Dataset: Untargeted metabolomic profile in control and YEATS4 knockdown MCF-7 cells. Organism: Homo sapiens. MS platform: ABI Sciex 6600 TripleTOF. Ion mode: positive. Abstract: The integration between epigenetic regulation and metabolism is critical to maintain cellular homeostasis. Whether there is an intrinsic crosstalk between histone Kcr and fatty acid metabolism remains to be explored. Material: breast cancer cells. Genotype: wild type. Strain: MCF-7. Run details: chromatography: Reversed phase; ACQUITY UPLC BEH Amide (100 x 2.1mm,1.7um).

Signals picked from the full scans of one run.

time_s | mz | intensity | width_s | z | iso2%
427 | 168.071 | 2.9e3 | 12 | - | -
427 | 374.228 | 2.7e3 | 7 | - | -
427 | 794.472 | 2.3e3 | 3 | - | -
427 | 461.218 | 2.2e3 | 3 | - | -
427 | 88.024 | 2.1e3 | 10 | - | -
427 | 804.478 | 1.8e3 | 3 | - | -
427 | 315.184 | 1.6e3 | 8 | 2 | -
428 | 98.978 | 6.3e3 | 8 | - | -
428 | 692.357 | 5.7e3 | 3 | 2 | -
428 | 651.395 | 4.1e3 | 4 | 2 | -
428 | 604.329 | 3.9e3 | 5 | 1 | -
428 | 160.048 | 1.9e3 | 23 | - | -
428 | 435.135 | 1.5e3 | 3 | - | -
429 | 590.114 | 1.1e4 | 3 | - | -
429 | 761.930 | 3.2e3 | 3 | - | -
430 | 527.178 | 7.1e3 | 7 | 1 | -
430 | 246.190 | 5.1e3 | 7 | - | -
430 | 727.356 | 3.4e3 | 4 | - | -
430 | 522.224 | 3.3e3 | 7 | 1 | -
430 | 443.309 | 2.1e3 | 4 | 2 | -
430 | 609.274 | 2.0e3 | 3 | - | -
430 | 359.206 | 1.6e3 | 13 | - | -
430 | 560.301 | 1.3e4 | 5 | 1 | 6
430 | 272.182 | 7.9e3 | 11 | 1 | -
430 | 822.398 | 5.0e3 | 3 | - | -
430 | 280.654 | 3.9e3 | 6 | 2 | -
430 | 319.173 | 3.4e3 | 4 | - | -
430 | 576.252 | 3.0e3 | 3 | - | -
430 | 448.232 | 2.5e3 | 4 | - | -
430 | 373.223 | 2.0e3 | 7 | - | -
430 | 349.197 | 1.8e3 | 4 | - | -
431 | 1133.925 | 7.0e3 | 6 | 1 | -
431 | 989.930 | 4.3e3 | 5 | 2 | -
431 | 992.054 | 3.7e3 | 9 | 2 | -
431 | 661.353 | 3.5e3 | 7 | 1 | -
431 | 290.157 | 2.8e3 | 6 | - | -
431 | 554.268 | 2.8e3 | 4 | - | -
431 | 1136.919 | 2.7e3 | 5 | 1 | -
431 | 800.414 | 1.9e3 | 3 | - | -
431 | 995.680 | 1.7e3 | 5 | - | -
